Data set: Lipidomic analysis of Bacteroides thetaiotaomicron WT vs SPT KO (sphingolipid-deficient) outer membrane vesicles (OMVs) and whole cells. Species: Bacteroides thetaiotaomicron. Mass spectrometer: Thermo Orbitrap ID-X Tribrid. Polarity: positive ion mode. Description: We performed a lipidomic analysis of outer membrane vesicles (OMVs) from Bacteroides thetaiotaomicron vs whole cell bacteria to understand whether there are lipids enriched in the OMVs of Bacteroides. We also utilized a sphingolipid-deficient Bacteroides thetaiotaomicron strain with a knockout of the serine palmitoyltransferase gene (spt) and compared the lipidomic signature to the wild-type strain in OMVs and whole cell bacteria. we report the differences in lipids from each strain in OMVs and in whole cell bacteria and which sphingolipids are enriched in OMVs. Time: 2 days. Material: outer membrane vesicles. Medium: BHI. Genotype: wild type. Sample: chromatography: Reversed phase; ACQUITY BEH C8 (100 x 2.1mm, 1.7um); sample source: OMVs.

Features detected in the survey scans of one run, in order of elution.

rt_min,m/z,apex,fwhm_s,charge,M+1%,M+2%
11.72,560.831,6.4e4,13,-,-,-
11.72,920.312,5.8e4,2,-,-,-
11.72,1201.894,5.3e4,11,-,-,-
11.75,590.826,1.4e5,165,-,-,-
11.76,672.829,5.7e4,69,-,-,-
11.77,671.574,9.5e4,3,1,57,-
11.77,874.786,2.6e5,8,1,71,-
11.78,627.799,4.9e4,15,-,-,-
11.79,232.928,7.3e4,8,-,-,-
11.83,538.828,4.9e4,5,-,-,-
11.84,905.582,1.1e5,18,-,-,-
11.84,232.928,8.2e4,3,-,-,-
11.84,553.824,5.7e4,14,-,-,-
11.85,284.937,1.0e5,174,-,-,-
11.85,684.813,5.3e4,16,-,-,-
11.86,900.802,2.8e5,3,1,67,23
11.86,327.078,5.3e4,70,-,-,-
11.87,1353.371,1.9e5,10,1,73,-
11.87,1350.372,1.9e5,9,-,-,-
11.87,537.535,6.9e4,3,-,-,-
11.87,708.802,6.8e4,12,-,-,-
11.88,867.741,3.1e5,6,1,57,-
11.88,862.786,2.2e5,5,1,57,20
11.88,906.584,7.7e4,16,-,-,-
11.88,232.928,7.2e4,2,-,-,-
11.88,237.164,5.0e4,109,-,-,-
11.89,1443.401,5.6e4,2,1,133,100
11.90,1351.373,2.4e5,10,1,102,-
11.90,1355.370,6.8e4,10,1,52,-
11.90,869.748,5.5e4,7,-,-,-
11.90,703.787,5.3e4,15,-,-,-
11.91,232.928,9.5e4,3,-,-,-
11.91,293.175,8.6e4,189,-,-,-
11.92,620.780,8.0e4,39,-,-,-
11.94,957.809,1.4e5,4,1,56,-
11.94,604.842,8.1e4,55,-,-,-
11.94,1233.939,5.4e4,12,-,-,-
11.94,649.788,5.3e4,6,-,-,-
11.94,537.395,5.6e4,44,-,-,-
11.94,683.782,5.5e4,3,-,-,-
